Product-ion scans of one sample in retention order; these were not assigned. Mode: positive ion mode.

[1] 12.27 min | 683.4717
m/e,abundance
226.948,100
613.344,82
324.234,77
297.274,71
362.932,67
223.179,63
239.238,56
679.924,56
158.963,55
681.576,53
172.061,52
306.220,52
613.474,52
501.247,50

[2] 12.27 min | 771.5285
m/e,abundance
226.951,100
769.466,62
430.916,39
498.899,39
566.890,25
516.245,18
515.243,17
769.752,17
769.559,16
158.967,15
500.920,14
362.921,14
488.275,13
533.255,13

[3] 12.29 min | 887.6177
m/e,abundance
362.930,100
787.564,97
885.749,96
181.048,92
467.533,92
455.276,91
686.465,89
769.567,89
885.642,82
466.534,79
595.285,77
673.531,74
885.534,74
885.517,73

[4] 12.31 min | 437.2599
m/e,abundance
434.283,100
435.228,78
435.289,58
298.956,54
131.891,51
298.314,42
371.200,39
167.997,37
367.201,37
374.279,37
226.257,37
248.068,37
371.157,37
410.442,37

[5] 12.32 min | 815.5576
m/e,abundance
226.949,100
813.528,45
813.615,41
275.128,40
489.891,39
751.522,39
150.131,39
362.936,38
779.019,37
812.585,35
269.856,35
469.261,34
645.539,34
216.926,33

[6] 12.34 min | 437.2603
m/e,abundance
434.286,100
435.283,51
293.217,44
277.248,41
374.258,41
368.169,39
335.225,35
232.049,34
252.871,34
435.760,33
165.010,32
394.960,32
294.172,31
388.877,29

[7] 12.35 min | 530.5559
m/e,abundance
226.950,100
305.157,88
527.325,81
324.928,51
352.142,50
470.408,50
109.083,49
460.320,47
497.295,47
282.324,46
424.473,46
473.412,46
492.965,46
254.284,45

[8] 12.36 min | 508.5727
m/e,abundance
441.296,100
437.232,67
226.947,61
284.299,58
256.260,58
438.232,47
421.220,41
505.421,40
505.552,39
505.517,36
506.429,35
339.193,34
324.906,33
188.066,32

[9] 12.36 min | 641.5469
m/e,abundance
639.403,100
284.257,9
283.259,6
639.484,6
638.300,6
169.079,6
255.227,6
122.121,5
158.968,5
122.095,5
155.067,5
487.272,5
639.802,5
136.113,5

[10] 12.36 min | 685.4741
m/e,abundance
683.430,100
683.525,21
226.951,17
681.483,17
480.422,13
265.958,12
683.640,12
460.247,12
470.943,12
508.472,12
129.987,11
615.365,11
426.332,10
335.213,10

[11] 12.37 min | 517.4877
m/e,abundance
380.916,100
226.952,90
441.302,80
343.148,74
485.114,62
305.154,59
501.391,59
514.408,59
420.439,56
515.346,55
243.945,54
265.269,54
311.011,54
415.172,54

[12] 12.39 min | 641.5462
m/e,abundance
639.405,100
639.479,9
243.973,7
252.235,6
191.104,6
508.473,6
373.200,6
566.900,6
638.313,6
122.093,6
283.256,6
419.228,6
571.334,6
136.108,6

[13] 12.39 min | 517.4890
m/e,abundance
243.943,100
226.956,98
515.246,33
411.111,32
311.029,30
150.136,29
296.991,29
431.232,27
381.158,26
219.135,25
249.107,25
270.307,25
363.165,25
502.863,25

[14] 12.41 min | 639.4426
m/e,abundance
226.950,100
569.318,91
158.963,82
637.434,74
508.478,60
637.524,56
281.950,54
177.114,51
433.993,51
300.997,48
553.309,46
635.878,46
269.242,45
357.243,45

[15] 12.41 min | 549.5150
m/e,abundance
481.264,100
508.563,77
547.436,57
492.548,55
531.545,48
482.257,45
418.301,44
277.218,43
222.142,42
350.010,42
229.100,41
240.267,41
257.180,40
343.031,40

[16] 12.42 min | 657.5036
m/e,abundance
589.476,100
657.512,37
270.975,32
122.097,31
590.472,29
591.480,29
362.925,28
654.417,24
150.131,22
244.122,22
314.171,21
125.061,19
532.423,19
515.350,19

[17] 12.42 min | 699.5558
m/e,abundance
430.910,100
226.953,59
158.964,27
697.636,24
498.894,16
307.156,15
362.924,14
697.556,11
211.089,10
697.418,10
209.041,9
359.210,9
129.985,8
520.277,8

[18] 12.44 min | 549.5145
m/e,abundance
508.543,100
481.257,51
503.248,28
277.069,27
331.177,23
187.100,21
254.288,21
405.210,21
259.121,20
547.461,20
76.961,20
237.238,20
509.561,19
546.545,19

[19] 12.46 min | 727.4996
m/e,abundance
589.474,100
226.949,85
657.371,55
685.431,55
686.436,54
531.201,41
175.128,40
414.257,37
266.997,36
329.168,34
475.346,34
592.789,34
694.818,34
725.461,34

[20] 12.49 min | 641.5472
m/e,abundance
639.407,100
226.952,22
570.322,18
158.961,9
379.919,9
265.963,8
522.558,8
638.490,8
447.902,8
431.001,8
516.399,8
344.285,8
555.290,7
291.210,7

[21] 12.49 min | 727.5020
m/e,abundance
685.436,100
226.949,85
589.478,57
725.535,44
158.965,41
219.103,41
227.948,41
389.223,40
456.840,40
725.076,40
150.129,40
135.001,39
316.160,37
715.910,37

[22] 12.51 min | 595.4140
m/e,abundance
525.293,100
129.992,72
316.887,71
592.479,71
362.925,68
550.719,67
506.525,64
391.957,63
530.495,59
399.196,57
90.977,56
158.998,56
243.125,54
252.880,54

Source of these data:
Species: Cyanobacteria
Acquired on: maXis
Preparation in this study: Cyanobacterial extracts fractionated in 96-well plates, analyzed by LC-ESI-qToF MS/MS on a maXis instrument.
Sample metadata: method: LC-ESI-qToF MS/MS, maXis
Dataset: Cyanobacteria
